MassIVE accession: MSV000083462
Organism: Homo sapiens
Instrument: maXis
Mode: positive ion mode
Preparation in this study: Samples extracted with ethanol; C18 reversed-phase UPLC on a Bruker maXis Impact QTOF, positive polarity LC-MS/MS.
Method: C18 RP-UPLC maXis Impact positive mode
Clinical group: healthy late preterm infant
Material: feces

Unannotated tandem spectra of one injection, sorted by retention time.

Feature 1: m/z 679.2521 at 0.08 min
'337.103','539' '338.109','133' '365.135','999' '366.138','250'

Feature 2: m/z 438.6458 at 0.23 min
'126.055','155' '138.054','999' '143.018','84' '144.066','180' '161.029','147' '168.065','294' '185.030','132' '186.076','220' '187.044','166' '203.040','109' '204.087','247' '215.039','70' '245.051','430' '246.054','109' '263.061','476' '264.063','92' '265.061','73' '305.071','106'

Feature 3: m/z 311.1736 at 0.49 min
'105.033','447' '107.058','43' '134.071','53' '149.059','999' '152.082','238'

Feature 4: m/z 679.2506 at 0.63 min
'337.104','484' '338.107','132' '365.136','999' '366.139','205'

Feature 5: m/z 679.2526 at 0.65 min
'337.104','534' '338.107','115' '365.136','999' '366.140','226' '367.137','43'

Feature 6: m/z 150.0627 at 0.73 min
'77.039','155' '95.049','285' '105.034','999' '106.036','72'

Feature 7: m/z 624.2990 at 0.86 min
'477.988','42' '540.006','112' '622.029','999'

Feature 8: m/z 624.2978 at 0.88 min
'378.202','44' '540.006','110' '622.030','999'

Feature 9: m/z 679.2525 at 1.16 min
'337.105','515' '338.108','90' '365.136','999' '366.142','209'

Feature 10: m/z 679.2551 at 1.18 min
'337.105','459' '338.108','117' '365.136','999' '366.139','194'

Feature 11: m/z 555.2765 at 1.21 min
'150.090','123' '180.103','64' '182.116','179' '216.125','86' '229.154','119' '230.139','114' '231.165','90' '307.166','401' '309.182','999' '310.184','225' '339.191','209' '355.184','150' '357.202','205' '373.201','97' '375.215','158' '391.082','70' '392.194','78' '519.250','92'

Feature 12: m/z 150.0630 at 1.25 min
'77.040','242' '95.049','388' '105.034','999' '106.038','103'

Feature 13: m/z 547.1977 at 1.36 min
'233.078','179' '337.105','999' '338.111','176' '339.111','42'

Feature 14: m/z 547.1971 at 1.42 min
'233.078','144' '337.105','999' '338.109','204'

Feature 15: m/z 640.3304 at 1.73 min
'164.108','85' '194.121','137' '196.132','209' '227.178','144' '230.141','167' '277.192','465' '279.206','97' '305.186','165' '307.202','212' '308.208','74' '335.198','185' '392.196','104' '394.236','999' '395.236','241' '406.235','165' '424.245','454' '425.247','97' '460.266','72'

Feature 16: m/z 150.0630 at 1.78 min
'77.039','314' '95.049','264' '105.035','999' '106.039','99'

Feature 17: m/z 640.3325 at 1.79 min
'164.107','145' '194.117','138' '196.133','241' '199.182','116' '230.139','276' '277.191','599' '278.194','132' '305.186','272' '307.204','165' '325.212','141' '335.198','125' '392.192','126' '394.236','999' '395.238','165' '406.238','296' '424.244','588' '425.246','186' '460.268','119'

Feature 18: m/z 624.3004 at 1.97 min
'477.989','49' '540.008','102' '622.031','999'

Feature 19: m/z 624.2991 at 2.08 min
'235.145','47' '263.140','44' '540.008','105' '622.032','999'

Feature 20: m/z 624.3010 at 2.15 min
'235.146','55' '263.141','63' '378.206','49' '477.987','45' '540.010','110' '558.019','41' '622.032','999'

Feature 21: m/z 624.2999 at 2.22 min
'235.145','53' '263.139','43' '378.205','45' '540.009','105' '622.032','999'

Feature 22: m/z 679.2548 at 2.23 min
'337.106','461' '338.109','109' '365.137','999' '366.141','215'

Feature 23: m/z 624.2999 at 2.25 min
'235.145','45' '263.139','42' '477.987','43' '540.009','100' '622.032','999'

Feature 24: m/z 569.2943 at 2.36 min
'164.107','99' '196.134','177' '210.113','66' '230.138','63' '245.187','89' '277.193','70' '323.198','999' '324.201','187' '353.212','132' '371.219','121' '389.229','77' '533.270','74' '551.283','42'

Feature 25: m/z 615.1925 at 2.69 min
'116.072','44' '301.070','176' '337.106','999' '338.114','143' '339.116','50' '344.185','73' '496.267','49'

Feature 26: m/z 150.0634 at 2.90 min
'77.040','133' '78.042','69' '95.050','296' '105.035','999' '106.040','82'

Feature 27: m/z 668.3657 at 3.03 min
'164.108','101' '196.134','360' '199.181','102' '227.176','100' '230.140','154' '277.193','696' '278.197','114' '279.208','99' '305.188','311' '307.203','261' '317.187','139' '325.215','112' '335.199','198' '422.268','999' '423.271','284' '434.268','280' '452.279','536' '453.282','166'

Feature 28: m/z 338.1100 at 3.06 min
'105.033','204' '116.071','208' '129.068','264' '131.003','184' '149.012','460' '151.006','264' '167.020','161' '169.020','566' '215.024','394' '217.075','278' '235.086','439' '291.109','159' '338.112','999'

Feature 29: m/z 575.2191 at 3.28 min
'86.099','54' '149.059','63' '181.050','57' '233.075','71' '249.116','82' '250.114','71' '261.109','360' '337.109','837' '338.105','149' '365.139','999' '366.142','187' '575.214','784'

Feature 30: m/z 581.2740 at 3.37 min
'265.143','52' '267.158','999' '268.162','109' '269.167','52' '337.107','182'

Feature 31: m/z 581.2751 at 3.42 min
'267.158','999' '268.161','114' '337.106','103'

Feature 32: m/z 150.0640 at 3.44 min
'77.039','278' '95.050','235' '105.035','999' '106.039','92'

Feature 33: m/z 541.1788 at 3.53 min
'227.060','296' '245.071','656' '246.073','47' '263.083','999' '264.083','105' '281.088','63' '337.107','64' '351.176','57' '371.084','131' '372.086','45' '389.095','151' '419.141','128' '541.179','422'

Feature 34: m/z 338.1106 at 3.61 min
'83.061','169' '110.073','316' '131.002','291' '144.081','420' '149.016','138' '151.010','187' '156.080','166' '157.075','160' '167.024','164' '169.020','378' '177.008','145' '183.090','159' '197.010','145' '231.082','148' '249.093','136' '263.005','213' '338.110','999'

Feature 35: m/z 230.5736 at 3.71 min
'77.040','73' '95.050','142' '105.034','999' '106.037','105' '149.061','537' '150.064','82' '160.992','111' '163.029','43' '179.003','246' '197.014','491' '215.024','708' '216.027','63'

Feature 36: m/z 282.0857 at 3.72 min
'77.041','65' '95.051','75' '105.034','845' '149.060','328' '160.992','105' '163.029','50' '179.004','310' '197.014','524' '215.024','999' '216.030','105' '217.018','67' '233.033','64' '267.055','110'

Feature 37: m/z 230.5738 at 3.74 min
'77.039','61' '95.050','119' '105.035','999' '106.038','87' '149.060','467' '150.064','102' '160.992','87' '163.031','51' '179.004','185' '197.013','322' '215.025','557' '216.026','52'

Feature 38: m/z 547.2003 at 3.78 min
'233.080','149' '337.108','999' '338.111','217'

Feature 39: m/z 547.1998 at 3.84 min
'233.081','123' '337.108','999' '338.110','177'

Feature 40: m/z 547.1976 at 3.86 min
'233.080','179' '333.065','74' '334.069','87' '335.066','72' '337.108','999' '338.110','232'

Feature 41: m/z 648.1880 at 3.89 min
'149.060','45' '333.065','493' '334.069','81' '335.063','47' '337.108','999' '338.111','168'

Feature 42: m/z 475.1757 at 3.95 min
'271.148','120' '299.141','999' '300.146','212'

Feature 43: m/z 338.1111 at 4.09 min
'105.035','403' '131.003','347' '149.012','450' '151.010','708' '163.076','190' '167.019','258' '169.021','314' '170.023','178' '215.024','420' '338.109','999'

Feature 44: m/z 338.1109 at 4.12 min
'131.004','270' '149.013','496' '149.058','168' '151.010','220' '167.025','325' '169.019','155' '215.022','187' '263.011','123' '338.110','999'

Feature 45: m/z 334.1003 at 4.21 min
'105.034','287' '149.061','999' '150.064','94'

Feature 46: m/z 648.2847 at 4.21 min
'149.061','42' '337.108','999' '338.110','133' '394.178','47' '648.284','172'

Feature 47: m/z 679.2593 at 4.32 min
'337.108','534' '338.108','107' '365.139','999' '366.144','256'

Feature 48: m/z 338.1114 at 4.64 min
'105.035','493' '149.015','231' '150.986','344' '151.011','213' '197.013','271' '209.028','326' '212.986','457' '215.026','790' '230.998','186' '245.073','222' '253.020','393' '338.114','999'

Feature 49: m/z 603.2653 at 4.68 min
'261.112','313' '262.117','52' '365.141','999' '366.145','158' '387.211','102'

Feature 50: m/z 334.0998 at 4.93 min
'105.035','323' '149.061','999' '150.064','116'

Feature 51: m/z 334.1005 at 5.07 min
'105.035','302' '149.061','999' '150.066','100'

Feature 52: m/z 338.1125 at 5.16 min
'105.035','383' '131.001','273' '149.013','312' '151.010','243' '167.025','317' '169.022','193' '179.001','112' '197.018','119' '215.027','355' '338.111','999'

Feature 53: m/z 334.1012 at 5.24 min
'105.034','325' '149.061','999' '150.064','120'

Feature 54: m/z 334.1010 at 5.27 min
'105.034','324' '149.061','999' '150.066','110' '215.026','44'

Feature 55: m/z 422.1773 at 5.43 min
'105.033','74' '131.000','84' '149.015','113' '180.992','93' '199.001','53' '237.070','66' '263.085','999' '264.089','195' '281.098','347' '309.090','339' '422.171','95'

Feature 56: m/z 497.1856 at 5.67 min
'179.002','34' '197.016','48' '215.029','39' '233.080','173' '234.085','34' '285.068','33' '371.082','35' '381.101','269' '382.104','61' '407.067','36' '497.185','999'

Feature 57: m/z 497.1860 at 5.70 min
'129.053','44' '149.060','58' '215.023','46' '233.079','269' '234.091','39' '277.071','103' '381.099','245' '382.102','114' '407.064','71' '497.185','999'

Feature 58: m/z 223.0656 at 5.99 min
'77.041','228' '95.050','179' '105.036','999' '106.039','117' '117.001','61' '131.003','64' '150.984','146' '160.994','221' '168.997','98' '179.005','390' '197.015','696' '198.018','52' '215.024','887' '216.029','117'

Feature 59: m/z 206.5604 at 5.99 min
'77.040','74' '95.051','176' '105.036','999' '106.040','48' '117.003','52' '150.986','135' '160.993','152' '168.995','54' '179.003','304' '197.015','885' '198.018','52'

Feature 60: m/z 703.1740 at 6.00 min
'149.062','56' '285.068','48' '389.053','150' '391.050','40' '407.063','999' '408.066','208' '409.061','311' '410.063','46'
